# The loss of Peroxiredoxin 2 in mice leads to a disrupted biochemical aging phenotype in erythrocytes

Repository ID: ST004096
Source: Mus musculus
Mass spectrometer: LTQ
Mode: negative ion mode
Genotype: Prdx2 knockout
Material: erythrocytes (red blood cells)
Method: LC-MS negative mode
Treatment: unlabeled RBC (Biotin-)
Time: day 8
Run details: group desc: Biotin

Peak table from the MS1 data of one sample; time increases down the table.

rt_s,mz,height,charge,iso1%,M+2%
309,376.0,1.2e4,-,-,-
309,372.7,9.4e3,-,-,-
309,310.5,7.7e3,-,-,-
309,362.3,5.1e3,-,-,-
309,764.3,4.7e3,-,-,-
309,868.6,2.5e3,-,-,-
309,889.2,2.4e3,-,-,-
309,547.4,2.1e3,-,-,-
309,554.2,1.9e3,-,-,-
309,525.4,1.7e3,-,-,-
309,491.1,1.7e3,-,-,-
309,433.6,1.5e3,-,-,-
309,602.4,1.4e3,-,-,-
310,432.2,6.1e3,-,-,-
310,266.4,1.4e4,-,-,-
310,312.5,4.8e3,-,-,-
310,656.1,4.0e3,-,-,-
310,726.5,3.6e3,-,-,-
310,560.1,2.7e3,-,-,-
310,439.5,2.4e3,-,-,-
310,459.6,2.3e3,-,-,-
310,888.0,2.3e3,-,-,-
310,856.2,2.2e3,-,-,-
310,700.6,1.7e3,-,-,-
310,494.1,1.6e3,-,-,-
310,377.5,1.0e4,-,-,-
310,152.2,7.2e3,-,-,-
310,265.3,6.8e3,-,-,-
310,291.2,6.6e3,-,-,-
310,342.5,4.7e3,-,-,-
310,360.0,4.0e3,-,-,-
310,476.6,3.8e3,-,-,-
310,422.2,1.4e3,-,-,-
311,833.8,9.9e3,-,-,-
311,290.2,7.3e3,-,-,-
311,379.4,5.6e3,-,-,-
311,726.1,4.7e3,-,-,-
311,369.3,4.4e3,-,-,-
311,486.4,3.8e3,-,-,-
311,807.4,2.9e3,-,-,-
311,843.2,2.7e3,-,-,-
311,483.0,2.4e3,-,-,-
311,795.9,1.5e3,-,-,-
311,327.2,8.0e3,-,-,-
311,355.3,7.9e3,-,-,-
311,416.3,5.8e3,-,-,-
311,858.3,4.2e3,-,-,-
311,875.3,3.0e3,-,-,-
311,436.8,2.9e3,-,-,-
311,457.5,2.8e3,-,-,-
311,505.1,2.2e3,-,-,-
311,874.7,1.9e3,-,-,-
311,881.0,1.5e3,-,-,-
312,305.3,7.3e3,-,-,-
312,415.1,6.7e3,-,-,-
312,294.3,4.0e3,-,-,-
312,457.0,3.9e3,-,-,-
312,462.4,3.0e3,-,-,-
312,306.2,2.7e3,-,-,-
312,336.5,2.2e3,-,-,-
312,903.9,2.2e3,-,-,-
312,496.4,1.8e3,-,-,-
312,540.4,1.6e3,-,-,-
312,573.3,1.4e3,-,-,-
312,463.5,1.3e4,-,-,-
312,883.5,5.8e3,-,-,-
312,427.2,4.5e3,-,-,-
312,160.2,4.2e3,-,-,-
312,414.4,4.1e3,-,-,-
312,232.2,3.7e3,-,-,-
312,220.3,3.4e3,-,-,-
312,901.1,3.2e3,-,-,-
312,393.5,3.2e3,-,-,-
312,461.3,2.3e3,-,-,-
312,902.7,2.1e3,-,-,-
312,767.5,2.0e3,-,-,-
312,714.4,1.6e3,-,-,-
313,770.2,1.2e4,1,54,22
313,424.7,1.1e4,-,-,-
313,398.3,9.4e3,-,-,-
313,426.4,7.2e3,-,-,-
313,324.7,7.1e3,-,-,-
313,384.4,6.8e3,-,-,-
313,221.3,6.8e3,-,-,-
313,362.6,4.9e3,-,-,-
313,623.2,4.5e3,-,-,-
313,396.6,4.2e3,-,-,-
313,751.5,3.7e3,-,-,-
313,247.1,3.6e3,-,-,-
313,678.2,2.2e3,-,-,-
313,746.4,2.1e3,-,-,-
313,472.4,2.0e3,-,-,-
313,636.3,1.5e3,-,-,-
313,817.5,1.3e4,-,-,-
313,363.1,1.1e4,-,-,-
313,424.2,8.9e3,-,-,-
313,245.1,5.7e3,-,-,-
313,808.0,5.4e3,1,63,-
313,869.1,4.6e3,-,-,-
313,406.5,4.2e3,-,-,-
313,467.5,3.8e3,-,-,-
313,776.3,3.7e3,-,-,-
313,811.4,3.4e3,-,-,-
313,881.8,3.0e3,-,-,-
313,447.7,2.9e3,-,-,-
313,823.4,2.5e3,-,-,-
313,738.3,2.0e3,-,-,-
313,499.5,2.0e3,-,-,-
313,528.1,1.7e3,-,-,-
313,670.3,1.7e3,-,-,-
313,367.3,1.5e4,-,-,-
313,359.2,1.4e4,1,39,-
313,343.3,1.3e4,-,-,-
313,478.1,9.8e3,-,-,-
313,847.3,7.5e3,-,-,-
313,313.3,7.2e3,-,-,-
313,377.4,5.7e3,-,-,-
313,142.2,3.9e3,-,-,-
313,874.1,3.9e3,-,-,-
313,667.4,3.5e3,-,-,-
313,477.1,3.0e3,-,-,-
313,451.4,2.3e3,-,-,-
313,508.5,2.2e3,-,-,-
314,235.2,1.4e4,-,-,-
314,320.5,1.2e4,-,-,-
314,321.5,1.1e4,-,-,-
314,212.2,7.1e3,-,-,-
314,489.3,6.8e3,1,45,-
314,630.2,5.3e3,-,-,-
314,439.2,5.2e3,-,-,-
314,510.2,5.1e3,-,-,-
314,518.3,5.0e3,-,-,-
314,335.4,3.1e3,-,-,-
314,586.1,2.1e3,-,-,-
314,525.2,1.0e4,-,-,-
314,830.5,5.6e3,-,-,-
314,406.1,4.1e3,-,-,-
314,655.2,3.1e3,-,-,-
314,778.4,2.1e3,-,-,-
314,519.6,1.8e3,-,-,-
315,289.2,1.1e4,-,-,-
315,401.1,9.8e3,-,-,-
315,448.4,5.6e3,-,-,-
315,408.1,3.3e3,-,-,-
315,450.5,3.2e3,-,-,-
315,717.4,2.7e3,-,-,-
315,110.2,2.7e3,-,-,-
315,804.6,2.5e3,-,-,-
315,421.4,2.4e3,-,-,-
315,387.0,1.5e4,1,29,-
315,262.2,1.2e4,-,-,-
315,444.3,1.1e4,-,-,-
315,209.2,8.5e3,-,-,-
315,448.6,8.1e3,1,40,-
315,480.2,7.6e3,-,-,-
315,845.2,7.6e3,-,-,-
315,442.5,7.1e3,-,-,-
315,479.2,6.8e3,-,-,-
315,425.3,6.8e3,-,-,-
315,487.4,5.7e3,-,-,-
315,854.1,4.9e3,-,-,-
315,812.6,3.5e3,-,-,-
315,436.5,3.1e3,-,-,-
315,218.2,3.0e3,-,-,-
315,697.2,2.5e3,-,-,-
315,748.5,2.0e3,-,-,-
315,522.4,1.6e3,-,-,-
315,412.2,1.5e4,-,-,-
315,464.2,1.4e4,-,-,-
315,453.3,1.4e4,-,-,-
315,791.9,1.4e4,1,77,-
315,454.5,1.1e4,-,-,-
315,488.3,5.3e3,-,-,-
315,231.2,3.7e3,-,-,-
315,362.1,3.4e3,-,-,-
315,437.3,3.1e3,-,-,-
315,530.2,2.5e3,-,-,-
315,683.1,2.5e3,-,-,-
316,397.3,1.4e4,-,-,-
316,474.5,8.4e3,-,-,-
316,372.3,8.2e3,-,-,-
316,731.4,7.1e3,1,49,-
316,432.4,6.8e3,-,-,-
316,462.9,6.4e3,-,-,-
316,857.5,3.3e3,-,-,-
316,468.5,1.5e3,-,-,-
316,872.4,7.9e3,1,69,-
316,867.4,6.3e3,-,-,-
316,887.1,6.2e3,-,-,-
316,526.2,5.8e3,-,-,-
316,533.5,5.3e3,-,-,-
316,805.6,3.4e3,-,-,-
316,828.2,2.4e3,-,-,-
316,674.5,2.0e3,-,-,-
317,268.5,1.4e4,-,-,-
317,441.2,1.3e4,-,-,-
317,201.2,1.2e4,-,-,-
317,238.5,1.2e4,-,-,-
317,583.4,1.1e4,-,-,-
317,846.2,1.0e4,-,-,-
317,475.7,8.4e3,-,-,-
317,807.0,8.0e3,-,-,-
317,465.1,7.9e3,-,-,-
317,492.2,7.0e3,-,-,-
317,230.1,5.5e3,-,-,-
317,627.0,5.4e3,-,-,-
317,140.2,4.8e3,-,-,-
317,495.2,4.6e3,-,-,-
317,543.2,4.5e3,-,-,-
317,510.8,4.3e3,-,-,-
317,594.0,3.3e3,-,-,-
317,605.9,2.6e3,-,-,-
317,483.5,1.5e4,1,33,-
317,379.0,1.4e4,-,-,-
317,441.9,1.4e4,1,40,-
317,737.5,1.4e4,-,-,-
317,339.3,1.4e4,-,-,-
317,847.4,1.3e4,-,-,-
317,449.4,1.3e4,-,-,-
317,354.2,1.3e4,-,-,-
317,452.2,1.2e4,-,-,-
317,884.1,1.2e4,-,-,-
317,538.2,1.2e4,-,-,-
317,513.2,1.2e4,-,-,-
317,287.3,1.2e4,-,-,-
317,501.6,1.1e4,1,46,-
317,473.3,1.1e4,-,-,-
317,479.2,1.1e4,-,-,-
317,197.1,1.0e4,-,-,-
317,341.3,1.0e4,-,-,-
317,391.7,9.8e3,-,-,-
317,393.3,9.4e3,-,-,-
317,650.1,8.6e3,-,-,-
317,839.7,8.0e3,-,-,-
317,556.1,7.7e3,-,-,-
317,558.4,7.6e3,-,-,-
317,368.4,7.6e3,-,-,-
317,882.3,7.4e3,-,-,-
317,466.6,6.8e3,-,-,-
317,603.3,6.5e3,-,-,-
317,953.8,5.9e3,-,-,-
317,536.3,5.8e3,-,-,-
317,240.2,5.5e3,-,-,-
317,931.7,4.7e3,-,-,-
317,849.4,4.7e3,-,-,-
317,580.2,4.5e3,-,-,-
317,645.6,3.4e3,-,-,-
317,639.5,3.1e3,-,-,-
318,228.2,1.4e4,-,-,-
318,302.4,1.4e4,-,-,-
318,844.2,1.3e4,-,-,-
318,288.5,1.2e4,-,-,-
318,219.2,1.1e4,-,-,-
318,114.2,1.1e4,-,-,-
318,180.2,1.0e4,-,-,-
318,363.0,9.8e3,-,-,-
318,621.2,8.9e3,-,-,-
318,286.6,8.3e3,-,-,-
318,698.4,8.3e3,-,-,-
318,130.2,8.1e3,-,-,-
318,438.5,7.7e3,-,-,-
318,450.2,7.6e3,-,-,-
318,500.9,7.2e3,-,-,-
318,263.3,6.7e3,-,-,-
318,762.6,6.7e3,1,35,-
318,886.0,6.4e3,-,-,-
318,373.6,6.2e3,-,-,-
318,813.4,5.7e3,-,-,-
318,795.4,5.0e3,-,-,-
318,419.7,4.9e3,-,-,-
318,750.5,4.7e3,-,-,-
318,493.4,3.8e3,-,-,-
318,774.5,2.9e3,-,-,-
318,574.2,2.6e3,-,-,-
318,879.3,2.6e3,-,-,-
318,821.2,1.6e4,-,-,-
318,305.3,1.1e4,-,-,-
318,806.1,8.2e3,-,-,-
318,504.4,7.7e3,-,-,-
318,390.5,5.3e3,-,-,-
318,356.3,5.3e3,-,-,-
318,722.5,5.1e3,-,-,-
318,110.2,4.1e3,-,-,-
318,837.4,4.1e3,-,-,-
318,433.3,3.6e3,-,-,-
318,275.3,1.1e4,-,-,-
318,552.3,4.2e3,-,-,-
318,565.3,2.0e3,-,-,-
319,392.7,8.4e3,-,-,-
319,861.7,5.6e3,-,-,-
319,842.1,4.6e3,-,-,-
319,713.3,3.2e3,-,-,-
319,486.3,2.6e3,-,-,-
319,233.2,1.1e4,-,-,-
319,582.1,8.3e3,-,-,-
319,475.2,7.1e3,-,-,-
319,206.4,7.1e3,-,-,-
319,338.0,7.0e3,-,-,-
319,394.2,3.9e3,-,-,-
319,442.7,3.8e3,-,-,-
319,542.2,2.5e3,-,-,-
320,411.6,7.6e3,-,-,-
320,395.2,7.0e3,-,-,-
320,489.3,4.6e3,-,-,-
320,437.0,3.8e3,-,-,-
320,234.2,3.7e3,-,-,-
320,666.5,3.2e3,-,-,-
320,644.2,3.1e3,-,-,-
320,748.5,2.3e3,-,-,-
320,479.5,1.6e4,-,-,-
320,315.3,1.3e4,-,-,-
320,367.3,1.1e4,-,-,-
320,170.2,9.1e3,-,-,-
320,802.2,6.3e3,-,-,-
320,490.6,5.7e3,-,-,-
320,809.2,4.8e3,-,-,-
320,600.1,4.2e3,-,-,-
320,699.1,3.6e3,-,-,-
320,496.5,2.9e3,-,-,-
320,364.2,1.3e4,-,-,-
320,453.5,1.2e4,-,-,-
320,315.0,1.2e4,-,-,-
320,322.4,9.3e3,-,-,-
320,868.1,8.9e3,-,-,-
320,420.1,8.5e3,-,-,-
320,848.2,8.0e3,-,-,-
320,344.2,7.9e3,-,-,-
320,791.8,7.7e3,-,-,-
320,174.1,7.6e3,-,-,-
320,533.0,7.4e3,-,-,-
320,847.0,7.4e3,-,-,-
320,872.4,7.2e3,-,-,-
320,871.4,6.2e3,-,-,-
320,202.2,6.2e3,-,-,-
320,637.6,6.1e3,-,-,-
320,416.3,5.8e3,-,-,-
320,402.7,5.7e3,-,-,-
320,470.5,5.5e3,-,-,-
320,246.1,4.8e3,-,-,-
320,876.1,4.8e3,-,-,-
320,294.4,4.4e3,-,-,-
320,378.7,3.2e3,-,-,-
320,926.5,3.0e3,-,-,-
320,739.6,2.6e3,-,-,-
320,726.2,2.6e3,-,-,-
321,366.6,1.3e4,-,-,-
321,294.2,1.2e4,-,-,-
321,922.3,1.0e4,1,36,-
321,885.6,9.3e3,1,70,-
321,467.3,9.3e3,-,-,-
321,350.3,8.3e3,-,-,-
321,472.4,7.5e3,-,-,-
321,855.5,7.1e3,-,-,-
321,435.2,6.5e3,-,-,-
321,586.4,6.3e3,-,-,-
321,111.0,6.1e3,-,-,-
321,845.5,5.8e3,-,-,-
321,224.2,4.9e3,-,-,-
321,814.5,4.7e3,-,-,-
321,732.4,4.5e3,-,-,-
321,246.5,4.2e3,-,-,-
321,611.1,3.8e3,-,-,-
321,955.5,2.5e3,-,-,-
321,951.7,2.1e3,-,-,-
321,273.0,1.5e4,-,-,-
321,117.2,1.2e4,-,-,-
321,480.5,1.2e4,-,-,-
321,209.2,1.1e4,-,-,-
321,622.6,9.9e3,-,-,-
321,483.4,9.0e3,-,-,-
321,902.4,6.7e3,1,90,-
321,419.2,6.5e3,-,-,-
321,463.2,6.1e3,-,-,-
321,880.2,6.0e3,-,-,-
321,984.8,5.5e3,-,-,-
321,487.5,5.2e3,-,-,-
321,503.0,5.0e3,-,-,-
321,764.6,5.0e3,-,-,-
321,414.2,4.9e3,-,-,-
321,554.5,4.7e3,-,-,-
321,815.5,4.7e3,-,-,-
321,513.3,4.2e3,-,-,-
321,640.6,4.2e3,-,-,-
321,592.4,3.9e3,-,-,-
321,588.4,3.7e3,-,-,-
321,882.3,3.4e3,-,-,-
321,100.1,3.3e3,-,-,-
321,543.5,3.1e3,-,-,-
322,516.5,1.3e4,1,51,-
322,212.1,1.2e4,-,-,-
322,488.1,1.1e4,-,-,-
322,217.1,1.0e4,-,-,-
322,502.0,8.5e3,-,-,-
322,497.3,7.2e3,-,-,-
322,440.3,6.7e3,-,-,-
322,203.1,6.5e3,-,-,-
322,777.9,5.0e3,-,-,-
322,520.8,4.9e3,-,-,-
322,248.2,1.3e4,-,-,-
322,455.2,1.2e4,-,-,-
